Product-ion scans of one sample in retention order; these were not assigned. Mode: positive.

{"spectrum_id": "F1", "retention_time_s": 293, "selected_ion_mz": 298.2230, "mzs": [146.0610, 158.0619, 159.0696, 160.0750, 168.0838, 172.0764, 173.0862, 183.0691, 184.0775, 185.0822, 186.0894, 198.0929, 200.0739, 210.0971, 211.1021, 296.1999, 298.2197], "intensities": [3, 4, 40, 6, 3, 34, 9, 2, 35, 16, 6, 6, 3, 4, 4, 7, 100]}

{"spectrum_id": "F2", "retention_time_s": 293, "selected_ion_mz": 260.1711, "mzs": [120.0434, 146.0607, 147.0638, 148.0730, 159.0668, 174.0563, 175.0646, 176.0647, 186.0577, 188.0694, 189.0826, 202.0874, 203.1035, 252.9504, 254.9449, 258.1557], "intensities": [7, 17, 16, 6, 5, 4, 100, 10, 10, 21, 11, 4, 5, 6, 5, 12]}

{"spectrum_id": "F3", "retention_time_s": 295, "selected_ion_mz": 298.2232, "mzs": [159.0692, 160.0748, 168.0831, 172.0768, 173.0800, 175.0684, 183.0707, 184.0775, 185.0841, 186.0921, 196.0783, 198.0937, 210.0923, 211.1001, 296.2012], "intensities": [62, 5, 11, 54, 11, 4, 6, 100, 48, 16, 4, 9, 15, 7, 20]}

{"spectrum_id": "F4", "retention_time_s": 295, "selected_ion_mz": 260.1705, "mzs": [79.0496, 91.0571, 104.0564, 130.0629, 133.0603, 146.0601, 147.0689, 162.0521, 170.0729, 175.0645, 176.0666, 186.0606, 188.0696, 189.0771, 204.1038, 217.9257, 244.9787, 258.1527], "intensities": [12, 8, 10, 7, 13, 15, 29, 11, 6, 100, 29, 25, 36, 17, 9, 6, 9, 27]}

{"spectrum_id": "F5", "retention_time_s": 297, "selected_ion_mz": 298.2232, "mzs": [159.0691, 160.0757, 168.0829, 172.0792, 173.0825, 184.0778, 185.0854, 186.0903, 198.0949, 212.1099, 298.2196], "intensities": [30, 4, 3, 17, 7, 31, 16, 11, 8, 3, 100]}

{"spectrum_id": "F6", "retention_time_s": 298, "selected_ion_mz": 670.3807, "mzs": [87.0457, 129.0583, 158.9904, 166.9986, 170.9961, 171.0631, 171.1398, 185.0164, 201.0740, 203.0219, 203.0904, 211.1347, 239.0804, 245.0356, 245.1034, 263.0408, 286.1864, 287.1249, 290.1529, 305.1328, 315.1088, 317.1267, 318.1328, 331.1488, 333.1200, 349.0830, 373.1532, 381.2583, 409.1707, 503.2448, 504.2393, 527.3217, 537.2269, 538.2234, 539.2302, 561.2921], "intensities": [8, 10, 9, 18, 11, 10, 12, 10, 9, 11, 8, 14, 10, 27, 8, 10, 14, 11, 8, 21, 67, 9, 8, 12, 12, 9, 10, 100, 25, 43, 8, 24, 16, 11, 10, 16]}

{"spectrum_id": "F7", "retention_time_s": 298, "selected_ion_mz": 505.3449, "mzs": [71.0516, 93.0693, 95.0847, 97.0588, 101.0616, 107.0887, 111.1107, 135.1203, 153.1284, 154.1334, 171.1400, 172.1414, 245.1088, 312.1548, 463.0566], "intensities": [4, 5, 4, 5, 4, 9, 6, 20, 100, 10, 47, 5, 5, 4, 5]}

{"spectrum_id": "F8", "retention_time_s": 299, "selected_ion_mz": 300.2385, "mzs": [159.0705, 160.0743, 168.0827, 172.0784, 173.0839, 184.0787, 185.0829, 186.0912, 198.0939, 298.2193, 300.2348], "intensities": [40, 6, 3, 23, 4, 29, 17, 6, 3, 48, 100]}

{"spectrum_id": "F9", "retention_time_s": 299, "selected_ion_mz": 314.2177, "mzs": [120.0436, 146.0616, 147.0689, 158.0576, 159.0687, 160.0728, 162.0543, 172.0773, 173.0830, 174.0592, 175.0630, 176.0684, 184.0786, 185.0875, 186.0867, 187.0667, 188.0740, 189.0823, 198.0929, 199.0970, 202.0863, 212.1109, 213.1027, 214.1248, 215.1156, 227.0969, 245.1081, 263.1216, 296.1998, 298.2222, 312.2328, 314.2131], "intensities": [2, 8, 3, 3, 35, 17, 13, 29, 4, 8, 22, 5, 8, 2, 13, 3, 15, 5, 11, 4, 2, 3, 2, 3, 2, 3, 2, 3, 2, 7, 46, 100]}

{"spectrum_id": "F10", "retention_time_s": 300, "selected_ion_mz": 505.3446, "mzs": [81.0744, 111.1164, 123.1219, 135.1209, 153.1272, 154.1272, 171.1389, 172.1409, 181.1578, 187.0559, 189.1540, 205.1164, 210.9819, 211.8809, 222.0576, 229.1033, 234.0696, 237.9473, 250.0938, 273.1300, 278.2417, 304.9113, 306.2707, 395.1892, 409.2246, 419.1872, 503.3158], "intensities": [9, 18, 4, 51, 100, 12, 40, 8, 8, 6, 6, 9, 6, 6, 6, 5, 4, 5, 5, 4, 7, 6, 4, 4, 8, 4, 5]}

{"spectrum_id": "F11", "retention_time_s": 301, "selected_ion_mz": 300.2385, "mzs": [159.0685, 160.0767, 168.0820, 172.0770, 173.0827, 184.0762, 185.0830, 186.0907, 298.2170, 300.2343], "intensities": [21, 3, 3, 21, 4, 29, 12, 5, 70, 100]}

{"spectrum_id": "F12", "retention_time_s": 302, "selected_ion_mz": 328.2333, "mzs": [115.0132, 120.0434, 130.0702, 146.0293, 158.0643, 159.0687, 162.0621, 172.0764, 173.0837, 174.2077, 176.0692, 177.0798, 183.0583, 184.0755, 185.0819, 186.0762, 188.0704, 192.0310, 198.0957, 199.0989, 202.0910, 210.0935, 211.1018, 212.1064, 214.1262, 215.0560, 216.1042, 217.0516, 226.1218, 228.1358, 235.0942, 241.1530, 244.1415, 310.2185, 325.2394, 326.2471], "intensities": [6, 10, 6, 10, 5, 30, 11, 63, 9, 10, 13, 6, 6, 22, 25, 9, 7, 9, 11, 6, 9, 7, 6, 12, 9, 9, 13, 6, 17, 7, 7, 9, 9, 12, 15, 100]}

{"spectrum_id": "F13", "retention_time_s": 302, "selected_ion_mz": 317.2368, "mzs": [85.0296, 94.0680, 105.0536, 116.0492, 120.0503, 132.0916, 146.0635, 147.0667, 148.0629, 159.0676, 160.0740, 162.0545, 172.0787, 174.0633, 175.0631, 176.0634, 177.8525, 186.0894, 187.0642, 188.0722, 189.0768, 190.0851, 200.1103, 214.1196, 222.1141, 240.1345, 249.0963, 265.7223, 267.1115, 298.2142, 314.2112, 315.2177], "intensities": [6, 7, 5, 5, 5, 4, 9, 6, 4, 37, 11, 14, 23, 11, 43, 11, 4, 11, 7, 23, 18, 9, 4, 8, 4, 5, 5, 6, 4, 6, 100, 91]}

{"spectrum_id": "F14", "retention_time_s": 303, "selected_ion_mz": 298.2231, "mzs": [159.0688, 160.0728, 168.0818, 172.0769, 173.0807, 184.0774, 185.0841, 186.0913, 187.0964, 198.0908, 298.2192], "intensities": [23, 3, 4, 18, 3, 49, 26, 9, 3, 3, 100]}

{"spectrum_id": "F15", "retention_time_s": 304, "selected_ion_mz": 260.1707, "mzs": [93.0569, 115.0473, 130.0702, 142.0675, 146.0624, 147.0669, 156.0875, 160.0784, 174.0562, 175.0636, 176.0701, 185.0818, 186.0596, 187.0554, 188.0699, 189.0834, 252.9437, 258.1479], "intensities": [4, 6, 7, 5, 14, 12, 6, 5, 5, 100, 22, 6, 15, 5, 12, 7, 5, 17]}

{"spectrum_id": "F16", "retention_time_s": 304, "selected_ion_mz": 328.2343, "mzs": [159.0688, 161.0799, 162.0522, 172.0769, 173.0793, 175.0743, 188.0855, 310.3438, 325.2362, 326.2494, 328.2321], "intensities": [17, 7, 6, 38, 14, 6, 4, 4, 10, 100, 11]}

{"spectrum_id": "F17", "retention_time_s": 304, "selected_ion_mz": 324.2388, "mzs": [129.0689, 146.0301, 159.0718, 160.0800, 168.0791, 172.0768, 173.0822, 181.0458, 184.0727, 185.0841, 186.0957, 187.0882, 198.0958, 199.0920, 200.1077, 202.0872, 208.0750, 210.0934, 211.1109, 219.0563, 225.1225, 228.1486, 239.1181, 245.1084, 256.1675, 264.1141, 271.1945, 281.0763, 296.2031, 304.9996, 321.0913], "intensities": [11, 11, 39, 8, 7, 100, 13, 7, 26, 50, 18, 8, 40, 22, 7, 6, 9, 7, 8, 9, 10, 6, 10, 10, 10, 8, 6, 7, 5, 9, 7]}

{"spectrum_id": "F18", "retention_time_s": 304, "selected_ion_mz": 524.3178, "mzs": [135.1158, 149.0106, 153.1313, 167.9221, 171.1338, 179.0274, 185.0818, 197.0359, 203.0216, 211.1279, 227.1004, 229.1413, 243.1365, 245.0269, 245.1384, 262.2838, 263.0379, 263.1413, 269.1097, 281.1254, 296.1044, 298.2190, 299.1173, 305.1217, 311.1190, 313.2024, 316.2442, 331.1514, 334.1274, 335.1185, 351.1395, 357.1882, 381.2632, 411.1987, 478.1966, 487.2291], "intensities": [15, 18, 11, 17, 18, 17, 14, 14, 17, 62, 15, 14, 13, 21, 13, 15, 22, 14, 13, 14, 12, 29, 39, 17, 14, 12, 15, 15, 17, 15, 13, 86, 100, 14, 15, 13]}

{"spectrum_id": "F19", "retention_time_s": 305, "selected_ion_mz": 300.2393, "mzs": [159.0708, 160.0744, 168.0816, 172.0779, 173.0822, 184.0781, 185.0845, 186.0917, 198.0925, 298.2193, 300.2354], "intensities": [27, 3, 2, 15, 3, 17, 9, 4, 2, 28, 100]}

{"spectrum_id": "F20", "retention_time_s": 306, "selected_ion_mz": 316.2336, "mzs": [146.0595, 158.0604, 159.0697, 160.0746, 162.0565, 163.0573, 172.0796, 173.0773, 174.0547, 175.0615, 176.0694, 186.0914, 188.0721, 189.0781, 200.1043, 228.1324, 245.1018, 298.2160, 299.2161, 314.2139, 316.2293], "intensities": [4, 4, 35, 3, 7, 2, 14, 4, 3, 21, 4, 7, 10, 2, 3, 3, 2, 7, 2, 38, 100]}

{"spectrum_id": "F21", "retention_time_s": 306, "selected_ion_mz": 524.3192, "mzs": [85.0296, 116.9834, 153.1293, 171.0589, 173.0152, 184.0947, 201.0015, 202.1236, 209.0785, 211.1295, 212.1338, 227.1005, 228.1006, 245.0942, 246.0975, 263.0380, 263.1219, 264.0313, 264.1142, 287.1218, 298.2142, 299.1285, 302.1456, 316.1990, 317.1501, 318.1174, 319.1169, 330.1455, 331.1399, 357.1908, 373.1527, 379.2392, 380.2453, 381.2641, 397.2269, 415.2341], "intensities": [12, 15, 15, 19, 31, 19, 13, 13, 12, 100, 27, 16, 13, 33, 18, 14, 31, 18, 21, 16, 15, 17, 15, 15, 15, 13, 14, 13, 17, 76, 14, 16, 26, 85, 18, 40]}

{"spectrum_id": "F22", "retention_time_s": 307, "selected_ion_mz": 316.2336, "mzs": [146.0604, 147.0639, 158.0630, 159.0691, 160.0680, 162.0545, 172.0759, 173.0809, 174.0542, 175.0634, 176.0680, 186.0915, 187.0936, 188.0723, 189.0782, 200.0983, 202.0856, 214.1214, 216.1103, 263.1140, 298.2172, 314.2116, 316.2302], "intensities": [5, 5, 2, 40, 2, 10, 11, 3, 4, 18, 3, 7, 2, 8, 3, 2, 2, 2, 2, 2, 5, 31, 100]}

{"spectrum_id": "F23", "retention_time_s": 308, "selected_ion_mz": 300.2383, "mzs": [159.0687, 160.0730, 172.0773, 173.0838, 175.0613, 184.0781, 185.0813, 186.0860, 187.0990, 198.0931, 298.2170], "intensities": [47, 6, 41, 9, 6, 35, 16, 8, 4, 4, 100]}

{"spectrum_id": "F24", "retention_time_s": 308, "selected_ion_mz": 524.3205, "mzs": [109.0964, 110.9752, 116.9902, 129.0617, 153.1313, 171.1366, 177.0063, 185.0124, 189.0045, 201.0064, 203.0942, 209.0824, 211.1265, 221.0270, 221.0987, 227.1100, 245.0186, 245.1098, 246.1073, 250.1939, 263.0624, 265.0471, 271.1210, 287.1203, 298.9519, 305.1275, 311.1171, 331.1629, 335.1534, 349.1476, 350.1488, 357.1918, 381.2592, 382.2625, 409.1643, 419.2382], "intensities": [9, 13, 10, 14, 17, 12, 10, 11, 24, 13, 10, 12, 57, 13, 11, 10, 12, 10, 21, 11, 13, 9, 10, 17, 12, 21, 12, 18, 10, 10, 13, 100, 94, 10, 11, 11]}

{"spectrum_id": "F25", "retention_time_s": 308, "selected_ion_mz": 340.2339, "mzs": [98.9706, 109.0964, 130.0629, 142.0675, 144.0453, 158.0657, 159.0717, 160.0747, 162.0556, 172.0765, 173.0821, 175.0668, 176.0692, 184.0781, 185.0817, 187.0903, 188.0736, 196.0726, 198.0937, 199.1001, 200.1060, 212.1072, 213.1068, 214.0901, 216.1134, 224.1031, 225.1164, 238.1243, 239.1219, 240.2273, 244.1314, 252.1435, 263.1102, 280.2268, 297.3011, 324.2333], "intensities": [10, 10, 12, 11, 11, 25, 100, 32, 34, 50, 14, 33, 23, 43, 20, 10, 20, 25, 49, 14, 49, 12, 10, 17, 11, 10, 10, 29, 12, 23, 11, 12, 10, 13, 10, 37]}

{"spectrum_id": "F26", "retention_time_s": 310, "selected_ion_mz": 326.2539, "mzs": [159.0700, 160.0791, 172.0782, 173.0809, 184.0734, 185.0817, 186.0979, 198.0909, 199.0965, 200.1101, 210.0896, 214.1224, 324.2343, 326.2493], "intensities": [24, 8, 50, 9, 10, 11, 5, 15, 8, 4, 3, 3, 63, 100]}

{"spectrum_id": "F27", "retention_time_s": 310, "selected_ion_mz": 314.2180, "mzs": [111.0155, 142.9959, 146.0626, 147.0649, 153.1235, 159.0689, 167.0462, 170.0883, 171.0339, 174.0574, 175.0642, 177.0714, 182.0937, 186.0564, 187.0556, 188.0731, 189.0790, 198.1022, 202.0874, 203.0659, 205.0773, 207.0512, 209.0831, 215.0885, 216.1136, 221.0986, 227.0951, 242.1438, 245.1067, 246.1040, 263.1226, 267.1893, 268.1174, 296.2033, 312.2040, 314.2140], "intensities": [5, 5, 28, 6, 4, 16, 6, 4, 5, 14, 58, 4, 4, 14, 4, 24, 9, 4, 5, 8, 4, 6, 15, 4, 4, 7, 15, 4, 25, 7, 22, 4, 4, 4, 14, 100]}

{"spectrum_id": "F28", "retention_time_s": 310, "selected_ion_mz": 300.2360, "mzs": [79.0553, 100.0261, 104.0500, 116.0202, 146.0687, 159.0714, 160.0704, 162.0604, 168.0780, 172.0781, 173.0917, 174.0849, 175.0628, 184.0743, 185.0875, 186.0869, 188.0705, 197.9587, 199.1083, 200.1083, 203.0150, 203.1035, 210.0936, 227.1294, 228.1420, 230.9493, 242.1438, 254.1822, 298.2154, 300.2336], "intensities": [6, 5, 10, 6, 4, 48, 10, 4, 3, 17, 4, 6, 6, 21, 12, 17, 9, 7, 5, 6, 4, 6, 6, 5, 5, 5, 5, 8, 70, 100]}

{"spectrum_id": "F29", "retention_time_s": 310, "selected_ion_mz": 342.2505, "mzs": [94.0680, 102.9476, 144.0497, 146.0610, 159.0725, 160.0725, 162.0523, 172.0805, 175.0669, 176.0720, 181.0802, 184.0774, 185.0906, 185.9935, 186.1008, 196.0710, 198.0964, 199.0993, 200.1079, 210.0900, 212.0939, 214.0954, 226.1268, 227.1006, 236.1215, 245.1058, 249.0863, 268.1801, 270.1774, 271.0372, 321.1601, 322.2233, 324.2377, 325.2280, 340.2285, 342.2475], "intensities": [4, 6, 5, 6, 36, 27, 5, 11, 5, 8, 7, 10, 6, 6, 7, 6, 6, 8, 6, 8, 8, 7, 5, 5, 5, 6, 6, 5, 4, 5, 6, 5, 7, 5, 21, 100]}

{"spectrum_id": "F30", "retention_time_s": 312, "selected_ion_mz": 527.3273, "mzs": [86.0376, 182.9979, 187.0663, 211.1316, 212.1340, 245.0329, 245.0965, 263.1149, 287.1079, 329.1321, 349.1716, 357.1867, 358.1897, 359.1960, 381.2631, 382.2668, 415.2346], "intensities": [4, 5, 5, 54, 7, 4, 9, 5, 6, 5, 5, 87, 6, 7, 100, 17, 5]}

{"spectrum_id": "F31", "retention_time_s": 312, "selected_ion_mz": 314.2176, "mzs": [98.0092, 132.0807, 143.0035, 146.0614, 147.0657, 153.1235, 158.0927, 159.0695, 160.0784, 162.9948, 171.0717, 171.1422, 174.0613, 175.0624, 176.0705, 186.0595, 188.0711, 189.0731, 192.0752, 193.0532, 196.0798, 199.0660, 203.0354, 203.0946, 207.0587, 209.0863, 212.1124, 221.1035, 227.1024, 244.1415, 245.1067, 246.1113, 263.1221, 303.0659, 312.2057, 314.2141], "intensities": [5, 5, 5, 18, 11, 6, 4, 10, 6, 5, 6, 4, 5, 59, 8, 13, 43, 8, 5, 5, 6, 5, 7, 7, 5, 16, 4, 4, 7, 5, 38, 4, 17, 5, 7, 100]}

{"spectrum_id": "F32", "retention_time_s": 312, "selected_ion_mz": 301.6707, "mzs": [105.0797, 142.9959, 145.0229, 156.9967, 159.0665, 160.0865, 168.0791, 172.0781, 173.0844, 174.0731, 175.0643, 176.0719, 183.0669, 186.0593, 188.0681, 189.7852, 194.9124, 201.0618, 204.1403, 227.1005, 232.1422, 244.0787, 245.1284, 248.1415, 258.1403, 277.1258, 286.1752, 299.2196], "intensities": [21, 32, 27, 16, 100, 19, 26, 18, 50, 19, 65, 18, 25, 22, 18, 24, 28, 19, 15, 17, 20, 25, 17, 18, 27, 22, 29, 31]}

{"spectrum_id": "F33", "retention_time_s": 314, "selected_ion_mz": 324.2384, "mzs": [159.0689, 160.0778, 168.0822, 172.0778, 173.0841, 183.0676, 184.0760, 185.0826, 186.0904, 187.0969, 190.0222, 197.0833, 198.0914, 199.0966, 200.1029, 210.0951, 212.1076, 225.1162, 238.1270, 324.2338], "intensities": [19, 14, 4, 57, 12, 14, 30, 12, 9, 3, 3, 3, 47, 9, 5, 3, 4, 5, 2, 100]}

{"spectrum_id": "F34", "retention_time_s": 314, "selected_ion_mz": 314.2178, "mzs": [91.0570, 104.0498, 111.0422, 122.0417, 128.9846, 130.0645, 133.0528, 140.0159, 146.0622, 147.0731, 149.0338, 153.0252, 164.0868, 172.0939, 174.0545, 175.0642, 176.0666, 184.0826, 185.0827, 186.0616, 188.0728, 191.0780, 198.0956, 202.0900, 203.0937, 204.0856, 209.0888, 213.0739, 227.0947, 245.1077, 246.1116, 263.1181, 270.9423, 296.3345, 312.2007, 314.2157], "intensities": [4, 6, 4, 4, 4, 7, 4, 4, 12, 4, 4, 5, 4, 5, 11, 43, 9, 7, 6, 12, 42, 5, 6, 7, 14, 5, 8, 6, 18, 31, 8, 9, 5, 4, 13, 100]}

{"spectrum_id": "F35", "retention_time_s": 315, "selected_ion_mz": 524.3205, "mzs": [71.0407, 85.0264, 111.0422, 136.0025, 153.1300, 169.0471, 172.1440, 182.9890, 187.0552, 203.0305, 203.1031, 210.8978, 211.1343, 227.1002, 228.1003, 246.9577, 263.0483, 263.0847, 263.1169, 269.1154, 271.1207, 287.1255, 288.1215, 305.1387, 331.1394, 332.1377, 347.1374, 357.1885, 381.2616, 382.2604, 397.2305, 415.2148, 416.2675, 423.2803, 433.2390, 479.3118], "intensities": [10, 9, 9, 14, 34, 10, 11, 9, 20, 16, 10, 9, 51, 15, 9, 10, 13, 11, 20, 15, 12, 18, 22, 25, 9, 10, 9, 100, 98, 10, 9, 12, 10, 10, 11, 15]}

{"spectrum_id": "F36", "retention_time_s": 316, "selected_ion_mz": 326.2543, "mzs": [159.0687, 160.0745, 168.0845, 172.0768, 173.0827, 183.0693, 184.0761, 185.0829, 186.0934, 196.0771, 198.0916, 200.1073, 212.1045, 324.2334], "intensities": [35, 8, 4, 100, 23, 8, 23, 13, 6, 4, 15, 8, 5, 52]}

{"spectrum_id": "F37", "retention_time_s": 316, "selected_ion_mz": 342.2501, "mzs": [71.0461, 85.0295, 117.0384, 128.1076, 135.1121, 158.0561, 159.0697, 160.0745, 162.0556, 172.0768, 173.0821, 175.0572, 176.0718, 182.0419, 184.0708, 185.0174, 186.0914, 188.0728, 198.0930, 200.1077, 201.0646, 211.1016, 212.1059, 213.1067, 214.1221, 228.1409, 230.1231, 240.2331, 241.2418, 244.1313, 247.0982, 268.1693, 300.2095, 324.2335, 325.2354, 340.2218], "intensities": [14, 16, 12, 15, 12, 21, 100, 15, 58, 87, 26, 31, 42, 12, 28, 16, 66, 31, 20, 23, 17, 21, 23, 14, 11, 21, 31, 29, 12, 26, 11, 14, 12, 78, 12, 20]}

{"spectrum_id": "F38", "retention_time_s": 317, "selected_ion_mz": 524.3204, "mzs": [71.0300, 85.0269, 129.0544, 165.0190, 185.0904, 186.1498, 187.0630, 188.9957, 203.0306, 211.1336, 221.0323, 221.1081, 245.0367, 245.1111, 247.8000, 253.1363, 263.0522, 263.1169, 269.1096, 287.1195, 301.1349, 305.1267, 306.1248, 314.1618, 317.1344, 323.1389, 329.1245, 335.1311, 339.1795, 355.1400, 357.1901, 381.2650, 391.1660, 397.2238, 409.1762, 415.2291], "intensities": [10, 8, 9, 12, 14, 10, 11, 8, 12, 75, 10, 10, 29, 14, 12, 10, 12, 29, 15, 12, 10, 15, 12, 9, 17, 12, 12, 9, 9, 10, 68, 100, 9, 11, 19, 16]}

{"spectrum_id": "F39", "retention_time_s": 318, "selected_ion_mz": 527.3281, "mzs": [169.0468, 177.0060, 187.0599, 203.0233, 211.1320, 212.1388, 221.1084, 245.1062, 263.1247, 269.1129, 281.1261, 287.1184, 299.1165, 305.1299, 317.1225, 319.1394, 331.1520, 357.1902, 358.1958, 381.2627, 382.2710, 397.2277, 415.2358], "intensities": [6, 7, 6, 8, 56, 8, 4, 16, 9, 4, 5, 5, 5, 13, 4, 5, 5, 67, 10, 100, 14, 6, 7]}

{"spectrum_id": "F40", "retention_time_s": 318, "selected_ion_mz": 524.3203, "mzs": [85.0311, 153.1276, 170.9922, 171.1358, 177.0184, 191.0255, 203.0255, 205.0612, 211.1352, 221.0349, 221.0989, 227.0910, 228.0939, 237.0273, 245.0372, 245.1042, 246.1040, 263.0460, 263.1233, 264.1239, 281.1192, 287.1174, 305.1313, 313.1400, 317.1312, 318.1264, 329.1288, 347.1432, 357.1886, 358.1942, 381.2616, 382.2595, 391.1833, 409.1750, 415.2308, 433.2445], "intensities": [9, 14, 11, 8, 8, 7, 11, 7, 43, 7, 10, 7, 9, 7, 11, 20, 7, 20, 10, 11, 11, 32, 22, 7, 7, 7, 12, 6, 38, 8, 100, 8, 7, 12, 10, 19]}

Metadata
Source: Pseudomonas aeruginosa
Acquired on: microTOF LC
Extract: ethyl acetate/methanol
Strain: PA14
Genotype: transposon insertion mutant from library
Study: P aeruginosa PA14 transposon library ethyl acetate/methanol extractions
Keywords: proteomics
